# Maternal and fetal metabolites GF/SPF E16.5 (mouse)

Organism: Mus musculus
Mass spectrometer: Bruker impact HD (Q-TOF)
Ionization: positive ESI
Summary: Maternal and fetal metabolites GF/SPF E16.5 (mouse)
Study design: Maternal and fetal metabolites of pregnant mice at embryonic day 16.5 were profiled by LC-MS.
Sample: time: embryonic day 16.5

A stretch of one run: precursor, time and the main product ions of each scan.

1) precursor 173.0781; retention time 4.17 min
173.0789  1.000
147.0809  0.111
154.9765  0.103
132.8860  0.089
106.0646  0.075
133.9255  0.067
150.9387  0.053
147.9935  0.050
131.9292  0.047
149.9396  0.044

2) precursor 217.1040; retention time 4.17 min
217.1060  1.000
195.1190  0.118
132.9571  0.115
157.9799  0.091
151.9374  0.088
199.1105  0.079
155.9703  0.066
192.9647  0.066

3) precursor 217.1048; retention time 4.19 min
217.1026  1.000
193.0023  0.107
133.9240  0.097
139.9980  0.091
84.9585  0.088
158.0088  0.085
164.0188  0.076
175.0733  0.066
177.0145  0.066
211.0096  0.066
152.9263  0.060
192.9569  0.057
142.0003  0.053

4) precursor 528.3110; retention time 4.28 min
528.3148  1.000
387.2787  0.226
510.2886  0.112
296.8781  0.109
526.2758  0.109
389.3156  0.106
516.6904  0.094
187.1550  0.091
503.1817  0.091
130.0772  0.085
159.1178  0.085
476.9949  0.085
129.1001  0.082
213.1685  0.082
386.0098  0.082
455.3548  0.082
267.8965  0.079
271.2043  0.079
275.1610  0.079
455.8938  0.079
491.0442  0.076
467.2665  0.074

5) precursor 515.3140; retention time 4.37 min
515.3146  1.000
459.2485  0.983
104.1067  0.740
460.2506  0.243
313.2737  0.228
478.3270  0.166
184.0746  0.096
146.9825  0.094
162.9479  0.069
240.1023  0.053
254.9898  0.050
479.3340  0.045
105.1116  0.040
485.7826  0.040
212.0513  0.038
415.2286  0.034
314.2744  0.034

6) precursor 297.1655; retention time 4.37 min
256.0043  1.000
196.9302  0.403
104.1053  0.387
277.1573  0.375
239.2381  0.368
237.9927  0.356
295.1444  0.332
285.1386  0.289
125.0050  0.257
240.1042  0.253
241.1030  0.233
274.0186  0.233
85.1048  0.225
86.0941  0.221
295.2034  0.213
109.0987  0.202
205.9456  0.190
252.9619  0.190
276.1370  0.186
184.0771  0.166
297.1648  0.166
278.0147  0.146

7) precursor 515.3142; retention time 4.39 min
515.3145  1.000
459.2486  0.887
104.1070  0.791
313.2729  0.239
478.3307  0.195
86.0968  0.108
146.9829  0.092
460.2538  0.085
184.0721  0.067
162.9448  0.064
240.1008  0.037
442.8601  0.035
467.2033  0.034
321.1403  0.032
412.0507  0.032
485.7723  0.031
180.9615  0.029

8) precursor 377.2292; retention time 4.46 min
184.0708  1.000
377.2264  0.813
180.1361  0.241
185.0748  0.180
254.1724  0.176
314.1513  0.130
244.0054  0.119
236.1560  0.115
85.0984  0.108
211.0993  0.101
316.9985  0.101
117.0566  0.097
81.0696  0.094
337.8815  0.094
206.8965  0.086
235.0412  0.086
335.1643  0.086
312.8743  0.079
175.1135  0.076
182.9800  0.072
251.0928  0.072
375.1954  0.072

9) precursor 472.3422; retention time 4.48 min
472.3452  1.000
142.0280  0.354
85.0307  0.175
410.2418  0.175
181.0909  0.162
423.1752  0.150
451.1361  0.150
455.3205  0.146
220.8535  0.142
431.1781  0.137
347.1856  0.133
440.7468  0.125
143.0204  0.117
221.0723  0.117
149.1342  0.108
171.1105  0.108
273.9616  0.108
405.1613  0.108
429.8978  0.108
172.8490  0.104
193.1957  0.104
410.1744  0.104

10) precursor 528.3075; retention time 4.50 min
528.3088  1.000
387.2921  0.279
510.3018  0.186
356.2976  0.128
133.0995  0.094
388.2904  0.083
526.5142  0.075
103.0367  0.064
437.6900  0.060
369.2021  0.056
129.0674  0.055
137.0943  0.055
511.9708  0.055
491.1620  0.053
173.1339  0.049
314.2480  0.049
465.0366  0.049
479.1869  0.049
142.0262  0.047
388.9269  0.047
187.0752  0.045
411.2746  0.045

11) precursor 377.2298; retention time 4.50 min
184.0734  1.000
377.2308  0.736
115.0513  0.157
152.1473  0.153
184.0510  0.153
185.0745  0.139
361.2808  0.125
252.9476  0.120
286.1544  0.120
236.1623  0.111
277.0575  0.111
281.9597  0.111
299.9769  0.111
104.0688  0.107
189.1253  0.107
214.0419  0.107
230.1219  0.102
319.1010  0.097
322.9477  0.097
293.9370  0.088
310.8732  0.088
355.0611  0.088

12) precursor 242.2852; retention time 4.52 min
242.2835  1.000
199.9662  0.111
180.0008  0.080
186.8957  0.080
156.9540  0.073
126.9707  0.054

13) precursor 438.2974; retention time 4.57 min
438.2999  1.000
266.2818  0.725
284.2952  0.153
267.2838  0.125
87.1022  0.094
216.9851  0.089
185.0751  0.076
193.0430  0.076
359.6598  0.071
149.0061  0.066
242.1376  0.064
395.2735  0.064
396.7624  0.061
420.2782  0.061
173.0081  0.059
126.0553  0.053
292.9693  0.053
326.7803  0.053
364.2445  0.053
364.7749  0.053
379.0626  0.053
182.0282  0.051

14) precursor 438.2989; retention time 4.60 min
438.2988  1.000
284.2954  0.166
266.2962  0.123
405.3955  0.090
359.6723  0.081
374.9934  0.075
175.0910  0.072
436.7473  0.072
203.1089  0.069
383.2773  0.066
436.2387  0.066
436.3320  0.066
267.2868  0.063
430.1736  0.063
218.1133  0.060
272.9732  0.060
313.2760  0.060
364.2646  0.060
425.1444  0.060
154.9382  0.057
323.0548  0.057
142.0263  0.054

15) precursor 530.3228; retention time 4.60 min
389.3068  1.000
530.3187  0.524
308.0873  0.193
143.0856  0.141
131.0851  0.121
313.0007  0.121
512.0383  0.109
95.0842  0.095
120.0860  0.095
132.0982  0.095
119.0899  0.092
358.2986  0.092
143.0462  0.089
83.0819  0.078
390.3058  0.075
504.3469  0.072
209.0473  0.069
337.9696  0.069
515.2712  0.069
79.0530  0.066
327.9383  0.066
201.1629  0.063

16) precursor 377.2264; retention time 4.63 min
377.2273  1.000
184.0748  0.674
361.2849  0.116
272.1503  0.100
360.7094  0.100
140.9990  0.093
143.0725  0.093
226.9616  0.093
258.1211  0.093
358.1330  0.093
109.0993  0.090
87.0998  0.086
136.9302  0.086
264.0918  0.086
272.0795  0.086
157.0347  0.083
174.9539  0.083
334.2431  0.083
198.1473  0.080
86.0928  0.076
137.0970  0.070
139.1076  0.070

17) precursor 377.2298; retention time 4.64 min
377.2288  1.000
184.0721  0.716
125.0006  0.129
180.1359  0.109
368.7075  0.087
212.1046  0.085
262.1259  0.082
315.0806  0.077
232.1159  0.075
293.9813  0.075
332.8950  0.065
86.9887  0.060
238.8861  0.060
195.9342  0.055
202.9987  0.052
335.1537  0.052
187.0544  0.050
274.1072  0.047
86.0957  0.045
314.1412  0.045
185.0846  0.042
149.1287  0.040

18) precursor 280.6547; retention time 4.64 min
184.0740  1.000
80.0369  0.812
240.0928  0.797
198.9643  0.696
158.0407  0.551
246.9617  0.536
279.0923  0.507
139.0240  0.478
236.8782  0.478
279.0693  0.464
125.0064  0.449
245.2258  0.449
208.0972  0.435
83.0765  0.406
167.1404  0.391
131.0288  0.377
229.9793  0.377
177.0147  0.348
279.1282  0.348
194.9828  0.333
140.9866  0.304
207.0938  0.304

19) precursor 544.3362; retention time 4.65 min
544.3400  1.000
485.2580  0.525
104.1053  0.237
507.5017  0.142
510.0000  0.103
105.1108  0.075
498.4795  0.073
486.2568  0.067
278.9340  0.053
339.2836  0.053
541.8229  0.049
135.1213  0.047
340.2936  0.046
167.1386  0.042
184.0732  0.042
456.4593  0.040
478.0018  0.040
284.0947  0.039
541.3194  0.039
179.0462  0.038
367.9261  0.037
483.0902  0.037

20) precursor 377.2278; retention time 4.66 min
184.0733  1.000
377.2269  0.677
258.1205  0.105
180.1494  0.101
319.1796  0.088
234.9718  0.083
236.1577  0.081
364.1315  0.073
368.7133  0.073
222.9603  0.066
369.8127  0.064
132.0158  0.062
196.9535  0.062
274.1127  0.062
86.0960  0.059
250.8115  0.057
95.0882  0.055
349.8732  0.055
352.9389  0.055
185.0788  0.053
283.1004  0.053
314.1452  0.053

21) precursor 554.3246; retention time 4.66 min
554.3301  1.000
413.3064  0.356
537.9191  0.224
530.8650  0.178
540.0255  0.173
162.0277  0.169
412.9405  0.169
528.9921  0.164
537.0005  0.164
184.0744  0.151
503.9698  0.151
432.7775  0.146
173.1380  0.142
99.0805  0.137
326.8456  0.137
354.0727  0.137
377.2132  0.137
451.8959  0.132
527.9944  0.132
124.9962  0.128
195.1012  0.128
313.2703  0.128

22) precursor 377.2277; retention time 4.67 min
377.2259  1.000
184.0725  0.547
198.1492  0.086
124.9970  0.067
154.1244  0.064
230.1174  0.064
333.7907  0.061
314.1308  0.056
325.0155  0.054
336.1139  0.052
135.0817  0.051
271.0574  0.047
295.0129  0.047
361.1342  0.047
313.1469  0.045
359.1803  0.045
369.7230  0.045
210.2053  0.044
292.9092  0.044
326.1715  0.042
362.8757  0.042
190.8506  0.040

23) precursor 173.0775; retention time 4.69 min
173.0772  1.000
154.9645  0.120
151.9423  0.109
149.9382  0.093
145.1051  0.052
131.9473  0.045
143.9709  0.043

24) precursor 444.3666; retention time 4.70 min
444.3659  1.000
427.3138  0.126
142.0260  0.095
412.2227  0.095
428.3057  0.088
258.1132  0.080
313.0939  0.080
119.0852  0.077
173.0780  0.072
401.1955  0.070
170.0171  0.067
337.1664  0.067
248.9005  0.064
306.1890  0.064
237.1067  0.062
367.2738  0.062
368.8477  0.062
419.1959  0.062
248.0631  0.059
404.7002  0.059
420.8301  0.059
192.9173  0.057

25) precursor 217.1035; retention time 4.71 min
217.1043  1.000
187.0829  0.108
190.0778  0.073
133.9290  0.068
151.9671  0.063
153.9394  0.063

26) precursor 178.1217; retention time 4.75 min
178.1243  1.000
119.0496  0.219
91.0510  0.190
141.9544  0.135
153.9415  0.113
121.0546  0.109
132.9542  0.109
118.9678  0.088
150.9121  0.084
138.9243  0.062

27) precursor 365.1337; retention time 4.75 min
345.2111  1.000
164.1584  0.911
327.1085  0.735
153.1057  0.677
307.1921  0.677
363.3155  0.618
132.8869  0.588
275.0095  0.588
339.2538  0.588
101.0615  0.559
248.9528  0.559
249.1029  0.559
331.0551  0.559
139.9757  0.529
219.1074  0.529
298.0609  0.500

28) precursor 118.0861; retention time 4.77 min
118.0856  1.000
85.9470  0.050

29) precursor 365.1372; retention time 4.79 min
365.1332  1.000
195.0481  0.118
226.9321  0.111
315.9429  0.107
117.0644  0.103
285.8889  0.103
111.1162  0.095
243.1042  0.095
213.0117  0.092
262.0448  0.080
82.9465  0.076
113.0600  0.076
177.0910  0.076
250.8866  0.076
314.8989  0.073
237.2854  0.069
244.8805  0.069
286.8638  0.069
334.9965  0.069
354.3049  0.057
264.8776  0.053

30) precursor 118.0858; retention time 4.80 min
118.0864  1.000
115.0577  0.104

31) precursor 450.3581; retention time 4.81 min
450.3585  1.000
85.0299  0.124
95.0862  0.095
233.1359  0.044
129.0782  0.039
122.0231  0.028
147.1075  0.028
440.7886  0.026
448.8176  0.026
142.0258  0.026
236.1324  0.026
298.8262  0.024
173.9876  0.022
207.1738  0.022
258.0416  0.022
387.1089  0.022
83.0828  0.020
118.0718  0.020
255.9964  0.020
331.0370  0.020
163.1527  0.020
113.1310  0.019

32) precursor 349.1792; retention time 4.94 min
349.1795  1.000
137.0465  0.106
210.7897  0.092
133.0840  0.064
238.0350  0.064
248.9627  0.056
81.0713  0.054
285.8554  0.054
115.0750  0.052
129.0705  0.052
300.9912  0.050
197.0571  0.048
248.8081  0.048
326.9499  0.048
261.1709  0.046
125.0416  0.044
195.0845  0.042
267.0235  0.042
328.9019  0.042
249.0704  0.040
347.2211  0.040
249.9078  0.038

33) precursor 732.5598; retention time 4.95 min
184.0726  1.000
185.0706  0.073
453.3164  0.054
177.9565  0.053
684.5394  0.049
561.9084  0.046
324.1263  0.043
277.9958  0.042
86.0954  0.038
424.9227  0.038
649.0070  0.038
712.7372  0.038
389.2275  0.036
519.4111  0.036
647.6725  0.036
730.4703  0.036
244.9730  0.035
129.0662  0.033
243.1652  0.033
322.8652  0.033
441.1944  0.033
296.1231  0.032

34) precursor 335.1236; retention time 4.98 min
335.1262  1.000
226.9740  0.104
303.1731  0.099
184.0845  0.096
329.1504  0.096
296.9421  0.090
272.8922  0.087
293.1353  0.082
187.0079  0.079
202.0531  0.079
138.0672  0.073
150.0672  0.068
206.0820  0.056
215.8309  0.056
262.0793  0.056
256.9464  0.054
293.0494  0.054
173.0189  0.048
276.9265  0.039

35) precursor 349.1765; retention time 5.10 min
349.1781  1.000
136.0635  0.151
86.0945  0.082
230.8185  0.082
278.9979  0.082
159.0827  0.079
332.2364  0.079
347.2582  0.074
307.3102  0.069
281.0877  0.065
224.8728  0.062
127.0327  0.055
248.9277  0.052
305.0900  0.052
309.0652  0.042
346.4119  0.042

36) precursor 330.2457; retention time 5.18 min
330.2441  1.000
240.2767  0.151
81.0624  0.136
80.9492  0.115
125.1291  0.115
184.8632  0.115
304.8558  0.115
314.0802  0.115
240.2492  0.104
175.0845  0.097
230.1145  0.093
281.1361  0.093
284.2376  0.093
274.1447  0.090
157.0909  0.086
249.9110  0.086
76.0183  0.082
109.1009  0.082
91.0559  0.075
265.9160  0.075
328.0439  0.075
291.1549  0.072

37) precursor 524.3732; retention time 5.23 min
184.0728  1.000
524.3729  0.544
341.3056  0.263
166.0982  0.161
422.2797  0.157
163.1507  0.152
234.9971  0.147
419.7446  0.147
107.0866  0.143
342.3052  0.143
125.0004  0.138
475.8222  0.134
483.1498  0.134
231.1010  0.129
395.7535  0.129
159.0214  0.124
308.9361  0.124
226.9642  0.115
507.4915  0.115
305.9013  0.111
405.0654  0.111
406.8297  0.111

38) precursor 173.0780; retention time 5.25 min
173.0789  1.000
131.9300  0.218
93.9718  0.130
169.0358  0.094
114.9467  0.085
163.0932  0.085
167.9845  0.078
150.0098  0.075
130.9341  0.068
137.9626  0.062
150.9910  0.062
133.9304  0.055

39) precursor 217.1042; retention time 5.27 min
217.1034  1.000
198.0732  0.062
151.9399  0.060
181.1337  0.060
200.0249  0.056
174.9502  0.051
135.0073  0.047
181.0225  0.040

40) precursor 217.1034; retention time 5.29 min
217.1045  1.000
135.9305  0.142
133.9303  0.109
169.9499  0.085
215.1254  0.075
190.0874  0.062
172.9898  0.060
176.0228  0.057
150.9554  0.050
174.9016  0.050
158.9962  0.047
176.9573  0.045
210.9079  0.042

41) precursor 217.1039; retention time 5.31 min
217.1035  1.000
177.0164  0.128
198.9176  0.098
213.0248  0.098
205.8898  0.088
210.9098  0.081
97.9897  0.078
153.9348  0.076
192.9079  0.060
132.9532  0.050
151.9389  0.045
170.0995  0.045
194.9650  0.045
184.9540  0.035
135.9193  0.033

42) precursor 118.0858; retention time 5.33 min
118.0862  1.000
94.9435  0.047

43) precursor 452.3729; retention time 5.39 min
452.3741  1.000
85.0261  0.152
325.0959  0.060
393.3125  0.055
239.1307  0.052
298.9519  0.052
139.1133  0.049
119.0499  0.047
362.0247  0.047
415.1330  0.047
241.1533  0.045
345.3274  0.045
109.0976  0.044
341.2033  0.042
431.4914  0.042
289.0132  0.040
422.8299  0.040
212.9508  0.039
318.9518  0.039
255.9419  0.037
432.8758  0.036
155.1783  0.034

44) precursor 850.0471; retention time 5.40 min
808.0031  1.000
850.0553  0.320
808.9947  0.177
147.1190  0.125
676.9752  0.122
246.9219  0.119
676.0039  0.116
86.0975  0.108
737.2078  0.105
546.3521  0.102
684.9235  0.102
129.1000  0.096
641.8542  0.096
170.9567  0.093
498.7909  0.090
145.9973  0.087
179.0007  0.087
548.2908  0.087
348.7958  0.084
675.9628  0.084
217.1447  0.081
807.1935  0.081

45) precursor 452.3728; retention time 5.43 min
452.3726  1.000
85.0285  0.083
450.2932  0.083
253.1467  0.065
193.1624  0.061
449.9240  0.061
87.0437  0.059
107.0834  0.055
354.0794  0.055
413.8226  0.049
258.9997  0.047
279.1420  0.047
450.2353  0.047
449.1509  0.045
211.1397  0.043
434.8576  0.043
386.8448  0.042
136.0608  0.040
208.8852  0.040
446.7677  0.040
131.0021  0.038
369.7674  0.036

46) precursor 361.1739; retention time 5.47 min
320.1483  1.000
339.1620  0.985
329.1445  0.892
97.0984  0.569
213.1598  0.554
213.1133  0.477
163.0778  0.461
190.9642  0.400
348.0347  0.400
359.3797  0.400
202.0501  0.385
266.9709  0.385
163.0477  0.369
157.9840  0.354
280.9704  0.354
335.8625  0.354
84.9607  0.338
172.9470  0.338
184.0721  0.338
313.9859  0.338
253.0560  0.323
342.2310  0.323

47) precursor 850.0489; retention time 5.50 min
807.9994  1.000
850.0405  0.437
808.9994  0.165
675.9781  0.105
655.9727  0.089
221.9513  0.083
677.8762  0.080
436.1542  0.070
340.9531  0.064
825.9879  0.064
266.9337  0.062
743.2548  0.060
268.0093  0.058
744.0507  0.058
793.1865  0.058
686.7949  0.056
344.3879  0.054
694.0041  0.052
305.0996  0.050
357.3350  0.050
328.1651  0.049
369.0612  0.049

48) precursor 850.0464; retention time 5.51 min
807.9951  1.000
850.0516  0.227
808.9986  0.187
675.9749  0.141
628.2763  0.098
737.6049  0.087
714.1520  0.081
310.1447  0.069
628.6523  0.069
801.1067  0.069
826.1580  0.064
687.2783  0.062
836.5244  0.062
86.0951  0.060
233.1295  0.060
241.0726  0.060
360.9702  0.058
632.0630  0.058
780.1259  0.058
215.9966  0.056
244.0928  0.056
572.3622  0.056

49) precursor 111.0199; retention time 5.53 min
87.0031  1.000
99.0137  0.714
100.0104  0.679
96.0099  0.667
97.0089  0.667
78.9996  0.440
77.9972  0.428
79.9971  0.393
109.0219  0.393
82.9951  0.381
88.0231  0.381
111.0215  0.381
97.0250  0.357
88.0037  0.310
98.0118  0.298
107.8868  0.143

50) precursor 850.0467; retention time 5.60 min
807.9982  1.000
850.0554  0.533
809.0020  0.239
655.9611  0.176
305.9799  0.127
120.0796  0.115
296.0536  0.112
669.8889  0.112
675.9666  0.106
568.2191  0.103
600.8496  0.100
212.9151  0.097
155.9778  0.094
245.9346  0.094
298.2084  0.094
319.9412  0.085
516.8444  0.085
161.0271  0.082
173.0775  0.082
313.2791  0.082
405.2248  0.082
605.8969  0.079

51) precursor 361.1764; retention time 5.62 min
361.1775  1.000
152.0650  0.140
331.1687  0.133
359.1879  0.127
359.1530  0.121
342.2465  0.117
115.0519  0.105
321.1998  0.083
132.9859  0.076
201.1208  0.076
233.1180  0.076
228.9741  0.070
275.0480  0.063
359.2538  0.063
217.0364  0.054
219.7803  0.048
350.7251  0.048
342.9756  0.044

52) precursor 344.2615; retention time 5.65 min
344.2617  1.000
168.8589  0.130
199.1497  0.126
280.9264  0.126
90.0615  0.118
189.1628  0.118
89.0400  0.115
105.0345  0.111
81.0705  0.107
240.2668  0.107
125.0284  0.103
170.9918  0.099
298.8803  0.099
327.2329  0.099
298.2598  0.095
301.1397  0.092
342.2905  0.084
87.0267  0.080
256.2168  0.076
299.2532  0.076
297.9116  0.069
298.8245  0.069

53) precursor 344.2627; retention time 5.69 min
344.2598  1.000
240.2668  0.359
163.0745  0.130
298.9277  0.111
286.8524  0.108
147.0078  0.102
295.9359  0.087
327.2336  0.081
95.0152  0.077
285.8991  0.077
296.9193  0.077
124.0151  0.074
131.9290  0.074
279.1392  0.074
331.6660  0.068
267.0827  0.065
316.8529  0.065
321.8914  0.062
81.0712  0.059
107.0869  0.059
143.0573  0.059
202.0977  0.059

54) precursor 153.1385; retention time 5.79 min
153.1396  1.000
124.9577  0.144
133.9762  0.095
142.9696  0.077
109.0709  0.074

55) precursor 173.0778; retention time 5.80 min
173.0803  1.000
149.9364  0.170
153.9632  0.107
147.0401  0.099
85.0277  0.090
132.9825  0.081
150.9725  0.081
130.9411  0.069
112.9556  0.063
131.9262  0.063
167.9480  0.057
133.9289  0.048
156.9763  0.045

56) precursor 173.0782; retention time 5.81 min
173.0789  1.000
155.9740  0.163
125.9612  0.083
154.9698  0.080
149.9547  0.072
131.9289  0.053
153.9555  0.051
150.9327  0.045
133.9299  0.043
131.9494  0.040
158.9828  0.040

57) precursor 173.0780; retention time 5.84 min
173.0781  1.000
154.9691  0.139
133.9262  0.112
151.0501  0.100
168.9810  0.088
82.0647  0.082
132.9577  0.076
167.9615  0.070
149.9397  0.067
151.9389  0.064
133.0628  0.058
140.9503  0.048

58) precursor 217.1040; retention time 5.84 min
217.1031  1.000
116.9711  0.111
194.9738  0.091
157.0985  0.089
157.8855  0.089
133.1030  0.066
189.0708  0.066
174.8943  0.061
92.9029  0.055
204.8912  0.055
210.9554  0.050
153.9383  0.044
133.9293  0.042
175.9912  0.042
151.9454  0.039

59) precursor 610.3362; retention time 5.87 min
425.3270  1.000
184.0736  0.230
610.3315  0.178
426.3391  0.086
427.3385  0.084
556.7448  0.066
567.5385  0.066
233.0420  0.064
202.0011  0.062
378.3048  0.061
154.0496  0.057
193.1967  0.055
304.9571  0.055
412.1184  0.053
505.0937  0.051
605.3538  0.051
380.1163  0.049
468.9982  0.049
510.7998  0.049
85.0294  0.047
286.2838  0.047
344.0691  0.047

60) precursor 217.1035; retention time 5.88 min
217.1044  1.000
181.1043  0.083
175.9618  0.076
133.9676  0.073
135.9299  0.060
174.9610  0.055
210.9230  0.053
176.1365  0.050
126.9666  0.048
144.9917  0.045
169.9475  0.045
138.0357  0.040

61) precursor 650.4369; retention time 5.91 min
650.4417  1.000
184.0715  0.836
185.0785  0.063
124.9989  0.051
104.1058  0.040
558.5419  0.033
406.7026  0.029
242.9074  0.029
342.3000  0.029
648.2555  0.029
604.1611  0.027

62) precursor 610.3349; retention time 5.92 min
425.3285  1.000
426.3308  0.590
610.3374  0.434
608.3895  0.177
267.2661  0.150
592.0978  0.128
427.3303  0.122
85.0277  0.113
363.8562  0.101
474.5583  0.101
159.0602  0.098
177.1073  0.098
526.8792  0.098
184.0689  0.095
246.9845  0.092
570.9882  0.089
159.0363  0.086
123.1153  0.083
241.0211  0.083
447.9690  0.083
535.3721  0.083
427.3583  0.080

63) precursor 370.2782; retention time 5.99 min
370.2737  1.000
266.2806  0.210
123.1175  0.159
269.7741  0.130
309.1920  0.127
104.9844  0.123
137.1313  0.123
233.8687  0.123
209.1884  0.112
324.2599  0.109
328.8231  0.101
206.9912  0.098
97.0999  0.094
232.1672  0.094
348.7576  0.087
235.1357  0.083
200.8596  0.080
87.0212  0.076
157.0266  0.069
354.3143  0.065
314.7871  0.062
247.1559  0.058
